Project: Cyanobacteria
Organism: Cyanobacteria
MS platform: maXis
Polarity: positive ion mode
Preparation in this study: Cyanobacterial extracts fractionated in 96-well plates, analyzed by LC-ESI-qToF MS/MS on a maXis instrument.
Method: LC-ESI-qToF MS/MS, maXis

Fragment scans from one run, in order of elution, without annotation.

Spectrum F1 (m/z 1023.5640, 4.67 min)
225.964 96
314.081 115
337.194 121
366.178 370
367.175 103
512.310 999
513.311 485
529.282 382
530.293 173
531.276 137
534.288 635
535.291 359
1003.595 155
1018.595 110

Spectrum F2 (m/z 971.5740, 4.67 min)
326.151 69
360.214 109
374.229 61
482.297 803
483.301 451
484.307 100
512.306 999
513.311 341
514.315 87
515.352 77
534.301 84
549.746 84
705.051 69
934.977 61

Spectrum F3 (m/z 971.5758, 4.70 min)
149.073 46
164.105 53
358.723 45
365.262 42
402.767 52
482.299 961
483.298 151
484.301 101
485.293 59
509.806 46
512.310 999
513.313 363
514.318 80
534.297 44

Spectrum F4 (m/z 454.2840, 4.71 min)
315.243 156
328.201 368
329.207 116
394.257 89
408.301 274
409.300 203
424.299 97
426.311 478
427.315 116
428.329 999
429.332 106
436.294 183
437.304 89
452.287 172

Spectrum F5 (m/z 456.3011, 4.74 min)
244.143 52
328.203 153
329.209 96
351.279 66
353.257 60
408.300 114
410.318 96
426.312 99
427.319 128
428.327 999
429.331 366
430.330 140
436.294 52
438.314 88

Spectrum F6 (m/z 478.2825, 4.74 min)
170.027 340
181.012 301
201.133 301
225.092 274
302.890 301
336.158 438
337.169 287
360.206 294
392.695 294
394.041 301
436.288 313
454.307 359
460.317 307
476.290 999

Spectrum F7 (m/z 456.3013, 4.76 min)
244.145 55
328.203 119
329.207 50
351.278 85
393.288 32
410.316 57
426.314 65
427.319 46
428.328 999
429.330 370
430.333 50
436.295 45
438.313 65
439.316 33

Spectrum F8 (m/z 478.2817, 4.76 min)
121.068 603
164.110 635
191.037 468
216.915 479
228.150 489
296.122 510
305.166 479
360.247 510
376.209 562
406.247 531
421.210 479
450.305 562
475.276 770
476.287 999

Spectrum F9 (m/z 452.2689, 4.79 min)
314.191 41
328.200 263
329.207 89
351.279 115
353.253 56
407.268 45
408.300 93
409.291 51
410.313 55
425.280 43
426.310 151
428.327 999
436.294 73
438.315 93

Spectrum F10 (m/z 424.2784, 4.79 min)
109.099 128
131.082 80
198.112 80
201.136 98
209.106 117
292.190 83
322.227 80
349.259 94
370.161 80
378.288 132
396.300 999
397.147 84
397.302 282
421.284 123

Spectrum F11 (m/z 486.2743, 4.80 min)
48.048 103
164.106 999
284.257 106
332.220 476
346.240 332
349.228 139
353.220 124
360.218 629
374.233 600
392.111 105
405.235 148
468.292 103
470.300 108
473.300 582

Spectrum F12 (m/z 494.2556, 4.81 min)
164.107 668
165.110 377
166.111 240
332.221 315
333.225 496
360.214 374
361.220 611
362.220 321
374.237 485
375.234 536
376.236 275
474.299 999
475.305 259
492.285 434
